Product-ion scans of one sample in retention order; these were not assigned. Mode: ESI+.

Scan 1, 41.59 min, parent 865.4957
m/z,rel_int
463.2519,6042
464.3657,349
481.3383,341
509.2491,10000
510.2272,960
527.3310,872
847.5668,587

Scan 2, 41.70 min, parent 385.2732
m/z,rel_int
91.0359,6714
119.0203,6113
129.1006,5952
131.0009,6553
133.1186,5859
145.1060,6216
147.1454,6011
159.1260,6670
171.1351,8438
173.1388,5864
175.0844,5869
197.0594,5908
201.1093,7388
293.2946,10000

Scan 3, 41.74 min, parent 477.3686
m/z,rel_int
287.2437,1187
305.2175,610
392.1158,1383
415.1845,601
417.4282,1427
419.3929,1803
421.3850,948
432.4358,992
441.3271,2017
445.3630,820
458.5236,1270
459.4461,10000
460.4156,5659
468.6514,1006

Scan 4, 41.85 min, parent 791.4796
m/z,rel_int
435.3209,6264
436.2327,1004
453.2556,1525
461.2947,471
463.2976,7149
464.3010,1022
481.3082,754
482.3252,433
592.7613,332
605.6484,925
606.6295,10000
772.8239,319
773.7568,559
774.6438,205

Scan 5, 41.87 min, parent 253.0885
m/z,rel_int
95.0112,338
123.1428,368
138.9591,640
146.0074,430
150.8704,436
168.9819,795
180.9939,317
193.0153,3242
195.1622,5342
196.2147,886
197.1854,892
210.9500,6001
235.1466,10000
236.1971,1427

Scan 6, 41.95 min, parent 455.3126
m/z,rel_int
170.9669,596
315.1461,6782
329.1340,10000
335.2215,647
381.1889,862
395.1968,1261
396.1292,630
397.3008,623
409.4231,586
413.4035,2860
436.5000,2188
437.4465,9831
438.3962,3419
446.2096,591

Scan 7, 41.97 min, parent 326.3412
m/z,rel_int
88.0293,722
170.1274,1445
193.1115,755
250.9137,3850
266.0667,2549
267.0924,1948
268.1485,981
280.2516,2822
284.1968,1384
290.3536,1378
296.6890,1508
308.2922,10000
309.2159,2433
317.8204,770

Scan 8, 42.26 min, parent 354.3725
m/z,rel_int
81.0445,509
95.0365,589
103.0691,10000
114.1098,373
125.1691,548
151.1248,530
175.1348,4282
243.2968,360
267.3195,696
281.2500,441
295.3508,1438
319.3674,2373
336.3864,2222
337.3138,9717

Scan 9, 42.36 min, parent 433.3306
m/z,rel_int
85.0525,4385
99.0267,1932
127.0296,6914
141.0074,7686
148.9350,1029
275.0291,7998
287.8079,226
289.0665,10000
293.1088,2181
307.1392,2822
415.3836,226

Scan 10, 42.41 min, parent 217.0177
m/z,rel_int
110.9549,416
115.0215,847
133.0046,1287
155.0041,6421
157.0462,10000
158.0128,773
172.9601,4561
175.1250,2354
175.8965,1760
199.1037,8223
200.2076,1368
217.0194,1707

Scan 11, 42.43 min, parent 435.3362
m/z,rel_int
85.0190,4678
127.0006,6616
128.0647,5869
141.1250,6504
142.0722,4658
275.2154,4253
276.1883,6709
277.1741,7578
289.3084,5142
290.1942,5356
291.2637,10000
309.2515,3767
417.3322,9209
418.4945,3450

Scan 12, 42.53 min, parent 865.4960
m/z,rel_int
463.2729,3044
509.2667,10000
510.2631,478
527.2818,217
847.5825,365

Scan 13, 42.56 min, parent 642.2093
m/z,rel_int
223.0578,2058
243.2665,1138
297.3160,690
355.1844,6836
371.1275,7246
429.2021,994
445.2666,2229
501.0026,855
581.7485,1004
582.4409,696
593.2242,10000
607.3080,742
623.7957,1624
624.5703,2219

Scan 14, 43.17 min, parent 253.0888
m/z,rel_int
59.0673,2312
133.0105,599
137.0530,589
139.0928,683
161.1753,986
177.0429,1215
193.0434,2622
195.0135,4082
195.8624,1182
197.1597,600
207.1118,1172
211.0342,4956
217.2114,1093
235.1209,10000

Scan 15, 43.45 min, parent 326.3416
m/z,rel_int
204.1352,2432
213.1997,2009
251.0022,8755
252.1842,1617
267.1667,2581
280.2606,1368
283.2672,1561
284.2272,2888
290.3526,2096
291.2264,3628
298.2593,2117
308.2853,10000
309.2177,4180
318.2343,2428

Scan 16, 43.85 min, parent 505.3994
m/z,rel_int
123.0853,498
279.2148,487
293.7378,516
311.3157,614
387.7296,655
431.5020,670
445.4707,1920
459.3313,1086
463.7365,754
486.1647,620
487.5483,10000
488.5205,1619
489.2481,867
497.3790,754

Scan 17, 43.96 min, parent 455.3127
m/z,rel_int
175.0662,1018
239.1851,666
267.2324,1106
315.1754,2517
316.2853,872
329.2656,5817
339.1977,1380
363.4279,1243
371.1635,1060
395.3843,3386
397.4317,1591
424.4715,908
437.4915,10000
438.4390,2539

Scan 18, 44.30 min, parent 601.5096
m/z,rel_int
203.2504,257
269.3211,556
271.2685,482
313.3158,5620
314.3245,10000
315.3144,5942
319.3517,251
344.2898,305
369.4117,263
517.1506,228
583.6005,534
584.4880,386

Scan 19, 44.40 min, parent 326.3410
m/z,rel_int
85.0522,2780
167.0945,2118
172.0889,2254
186.1707,5654
200.1898,5152
214.2025,6091
228.2009,5000
256.2867,2315
280.3509,3575
282.1186,1778
284.1760,1697
307.6891,1956
308.3027,10000
309.2125,2782

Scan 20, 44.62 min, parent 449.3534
m/z,rel_int
85.1005,3140
86.0628,1543
99.0868,1351
141.0197,5254
142.1400,6558
151.0539,1074
168.0167,1038
289.2502,2532
290.1285,3616
291.2036,4900
307.1537,2205
308.3087,7832
309.2165,10000
431.3953,4111

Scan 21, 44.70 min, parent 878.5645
m/z,rel_int
287.0437,10000
518.8494,590
536.6414,873
554.6788,1105
577.8466,700
578.7291,656
579.7076,2366
621.7711,564
637.4343,684
650.0345,787
698.6848,685
819.8914,713
860.7317,6982
861.7147,1138

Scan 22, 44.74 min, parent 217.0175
m/z,rel_int
111.0558,230
114.9646,251
128.9742,462
155.1217,8330
157.0964,10000
158.1620,2015
173.1477,6250
175.1180,1511
199.1330,5259

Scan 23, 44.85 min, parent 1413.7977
m/z,rel_int
550.3512,601
696.3284,2062
697.3956,1358
885.7662,563
900.7018,628
901.6656,2061
902.7156,634
1047.8344,936
1250.8267,850
1265.9034,1262
1266.8241,10000
1267.8241,5098

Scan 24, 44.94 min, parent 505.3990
m/z,rel_int
123.0364,663
263.3294,489
267.1732,591
307.7559,522
352.2298,494
393.3885,546
417.1141,503
431.5110,925
448.2831,612
449.4962,525
487.4677,10000
488.5060,1865
489.7602,509
497.3823,1157

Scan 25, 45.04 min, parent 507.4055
m/z,rel_int
111.0391,467
165.1711,520
253.1099,690
335.3398,510
391.2747,489
407.1106,685
433.4130,410
447.3907,1692
449.0465,983
463.4976,674
471.4555,1643
478.0781,422
489.5116,10000
490.4459,3658

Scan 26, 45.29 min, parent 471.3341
m/z,rel_int
171.0050,785
172.0082,341
189.0162,484
190.0179,168
329.1721,2363
330.1753,4779
331.1779,1327
471.3342,10000

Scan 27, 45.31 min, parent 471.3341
m/z,rel_int
171.1372,491
271.3159,1315
329.0908,3099
330.2663,10000
331.2589,4424
369.3530,687
397.3248,513
411.2625,621
415.4312,665
426.4050,779
432.8021,671
435.5031,681
453.3681,5183
454.4271,489

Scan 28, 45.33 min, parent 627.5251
m/z,rel_int
161.0867,382
199.1715,294
203.1986,623
270.2053,685
271.2110,415
313.3057,578
314.3289,1854
315.2677,379
339.3022,4280
340.3049,10000
341.3030,6045
569.5539,510
609.5898,782
610.5083,605

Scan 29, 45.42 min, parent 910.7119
m/z,rel_int
184.0757,557
203.0554,475
283.0188,10000
284.0228,3655
285.0237,4358
286.0229,682
341.2914,470
610.7949,461
628.5267,1196
648.5028,657
649.5219,583
650.5120,771
655.9024,477
669.0962,441

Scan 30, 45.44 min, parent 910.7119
m/z,rel_int
283.0319,1702
284.1149,648
285.1268,526
628.5976,1172
647.6779,613
648.6025,2505
649.5858,4121
650.5568,10000
651.6908,892
667.6187,567
791.6246,1809
826.5923,869
892.9062,513
910.7108,565

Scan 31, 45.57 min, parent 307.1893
m/z,rel_int
57.0566,307
85.0790,2223
99.1080,831
141.0721,2305
148.9845,10000
166.9856,3333
289.1689,2117

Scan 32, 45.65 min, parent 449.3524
m/z,rel_int
85.0682,4143
86.0683,2272
99.0586,3452
100.0251,1594
141.0779,10000
142.0693,9062
143.0647,2203
289.1873,3838
290.1664,8364
291.1737,8438
307.2242,1514
308.2130,4521
309.2103,5806
431.3980,1422

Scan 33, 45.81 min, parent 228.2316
m/z,rel_int
109.0647,552
117.0404,830
128.0876,3362
147.0338,876
151.1717,529
152.1645,1036
155.0931,405
169.0809,944
170.1827,1980
175.1850,779
193.2496,1741
200.2164,2786
210.2094,6270
211.1748,10000

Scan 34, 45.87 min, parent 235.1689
m/z,rel_int
112.9885,1122
117.0234,405
123.1192,611
124.0999,525
125.1210,889
133.1095,825
167.1825,287
175.1654,3613
177.1933,3376
179.2053,2278
189.0407,398
193.0408,4033
194.0762,644
217.2065,10000

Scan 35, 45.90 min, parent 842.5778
m/z,rel_int
262.3238,4512
463.3499,4048
500.6642,6294
518.5384,3472
643.6163,3025
657.7333,10000
702.6630,4348
723.6823,2778
741.5756,6235
755.5225,3264
782.9106,6602
783.6431,4338
824.1394,2452
824.7443,3494

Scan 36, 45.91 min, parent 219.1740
m/z,rel_int
107.1258,904
123.1492,1221
135.0934,3779
145.1779,10000
149.0859,873
153.0949,809
161.0595,1417
163.1637,1920
176.1305,530
183.1538,721
191.1183,1379
201.0368,7061
202.1342,3650

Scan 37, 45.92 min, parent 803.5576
m/z,rel_int
184.0731,3894
185.0774,279
219.1740,10000
220.1775,8213
221.1808,1996

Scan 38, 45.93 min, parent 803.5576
m/z,rel_int
203.0606,673
204.0942,376
219.1014,10000
220.1019,7524
221.0874,1583
729.7432,266
730.5054,709
785.7145,1082
786.5632,2559

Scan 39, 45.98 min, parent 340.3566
m/z,rel_int
80.0711,637
100.1373,916
109.1387,1410
149.0756,770
152.1167,825
197.2403,773
228.2449,651
258.2584,738
284.3358,2463
298.2475,3120
304.3480,2677
311.3425,2317
312.3776,567
322.2253,10000

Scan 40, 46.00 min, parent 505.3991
m/z,rel_int
153.0941,829
213.2655,1696
229.1324,1061
252.7827,333
281.0108,739
365.2884,1414
403.4943,898
445.2917,3436
448.3613,1308
460.4050,1458
487.2843,10000
489.4464,1028
490.4714,364
496.9917,4265

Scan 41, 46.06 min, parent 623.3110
m/z,rel_int
179.1148,264
249.1634,508
267.1734,7861
322.0398,4343
339.3906,255
564.6765,211
565.5518,228
567.4812,843
603.5515,205
604.6876,629
606.1466,10000

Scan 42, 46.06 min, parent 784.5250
m/z,rel_int
120.9658,534
146.9816,531
184.0732,10000
203.1421,532
207.9984,983
219.1741,1998
220.1775,1122
313.2739,2200
446.2368,406
459.2496,412
541.4810,557
599.5040,2666
600.4961,416
601.5096,593

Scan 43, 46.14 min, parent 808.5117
m/z,rel_int
152.0068,1823
219.1744,1086
220.1777,566
241.1564,1054
242.1598,551
370.1736,4885
371.1767,3393
372.1795,385
588.3408,1603
589.3440,3969
590.3472,831
808.5135,10000

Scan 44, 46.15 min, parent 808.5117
m/z,rel_int
241.0998,1003
242.1246,492
370.1797,5078
371.1854,3621
372.1523,425
588.3859,4180
589.4040,10000
590.3857,1869
723.6169,1020

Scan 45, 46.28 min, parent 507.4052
m/z,rel_int
94.1214,745
137.8478,786
145.8643,686
155.0383,713
406.8905,947
489.4774,10000
490.4708,1413
490.4926,1480

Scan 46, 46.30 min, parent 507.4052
m/z,rel_int
225.0941,275
364.2444,289
433.4836,200
447.5255,1133
448.4256,253
451.4531,221
471.4902,737
477.5201,210
489.5102,10000
490.4721,1923
498.9254,238

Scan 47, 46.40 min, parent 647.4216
m/z,rel_int
479.2348,1025
535.2975,6846
591.3598,10000
647.4225,6758

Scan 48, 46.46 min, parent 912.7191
m/z,rel_int
268.9911,1246
286.9489,8525
373.2106,1462
463.3578,696
652.6356,8501
701.5161,1155
793.7471,10000
794.9461,831
796.7549,696
808.6983,1061
825.7042,975
827.5825,2815
870.1778,1071
895.6849,1548

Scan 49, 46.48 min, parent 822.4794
m/z,rel_int
184.0688,4614
459.5009,5830
460.4354,3013
483.3523,10000
484.4180,8604
509.2900,4705
510.3907,3176
549.5976,2233
604.4406,4353
623.6901,3020
637.7864,7046
724.7103,3320
763.7114,6333
804.6226,8799

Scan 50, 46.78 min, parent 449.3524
m/z,rel_int
85.0216,2465
86.0775,1393
99.0447,2142
141.0354,7646
142.0771,5947
143.1373,1681
148.9891,883
289.1651,4404
290.1853,8760
291.1401,10000
307.2855,612
308.1997,1836
309.2635,2162
431.5166,1053

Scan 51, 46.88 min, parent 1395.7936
m/z,rel_int
550.2749,544
552.3844,510
696.3613,2422
722.7522,773
876.5221,406
884.7827,2426
1233.9658,887
1249.8916,10000
1250.8772,1715

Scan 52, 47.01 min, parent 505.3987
m/z,rel_int
137.0895,634
154.0147,801
211.1797,798
263.0929,558
323.2207,1348
402.3571,1366
419.3899,1361
421.3525,1385
431.4849,771
445.4444,3948
463.5271,1036
469.7881,1600
487.4314,10000
488.5569,1725

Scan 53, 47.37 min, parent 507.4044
m/z,rel_int
148.1148,5507
183.8802,4746
225.0101,5950
243.0154,5098
253.2710,5135
285.9873,4032
297.8024,4544
342.2950,4809
397.2348,4146
406.8149,4309
470.0504,4800
489.4648,10000
500.7338,4234

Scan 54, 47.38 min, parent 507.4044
m/z,rel_int
225.0256,461
425.7122,408
433.5239,543
435.4824,381
447.3806,727
448.3921,459
449.5008,750
461.4571,1119
462.4416,2937
465.4482,439
471.3943,736
472.4001,413
489.5128,10000
490.4992,1578

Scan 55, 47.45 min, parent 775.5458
m/z,rel_int
116.9584,226
125.0007,313
147.9788,212
184.0730,10000
185.0764,1153
192.9965,232
216.1152,222
225.8120,224
339.2884,1379
342.9857,263
355.0062,220
417.2975,224
447.6627,226
768.8733,222

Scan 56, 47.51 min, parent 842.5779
m/z,rel_int
184.0738,877
463.2785,652
464.5196,840
560.3301,994
657.7575,1073
700.4778,768
741.6489,1389
767.7815,1422
768.5265,10000
771.4898,1038
779.3345,829
782.8332,1165
784.7618,1043
824.6959,2286

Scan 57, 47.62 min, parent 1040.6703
m/z,rel_int
518.7352,1240
536.5478,3040
698.8505,1724
755.6838,324
860.7809,2908
878.6068,765
882.6105,270
918.8448,325
952.6867,435
955.6661,1321
982.4489,282
1022.7936,10000
1023.4362,455
1024.1329,592

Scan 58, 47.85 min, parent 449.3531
m/z,rel_int
85.0699,2410
99.0090,2244
141.0608,7534
142.0774,5112
148.9565,4570
149.9477,3328
150.9533,1718
166.9509,1467
289.1938,4185
290.1765,9053
291.1476,10000
307.1692,1326
308.2191,4109
309.2230,5181

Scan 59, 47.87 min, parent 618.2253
m/z,rel_int
293.0152,1495
311.2399,1525
334.2249,1777
389.4307,1500
431.4025,1792
446.6639,1851
534.6338,1675
557.5399,1840
558.5302,2561
559.6876,4341
560.6115,2115
599.5584,10000
600.6274,9189
601.4548,2316

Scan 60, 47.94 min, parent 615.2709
m/z,rel_int
239.1864,3611
240.2995,960
241.2220,1002
328.3670,751
340.0802,601
341.7656,1302
358.3179,277
489.3313,237
533.5233,220
596.6441,552
598.2102,10000

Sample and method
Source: Homo sapiens
MS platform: LTQ Orbitrap Velos
Preparation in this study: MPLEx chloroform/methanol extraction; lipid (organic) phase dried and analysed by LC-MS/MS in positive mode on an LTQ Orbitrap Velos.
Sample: time: 24 hours; method: lipidomics, positive mode; material: Calu-3 2B4 cells; treatment: mock infection
Dataset: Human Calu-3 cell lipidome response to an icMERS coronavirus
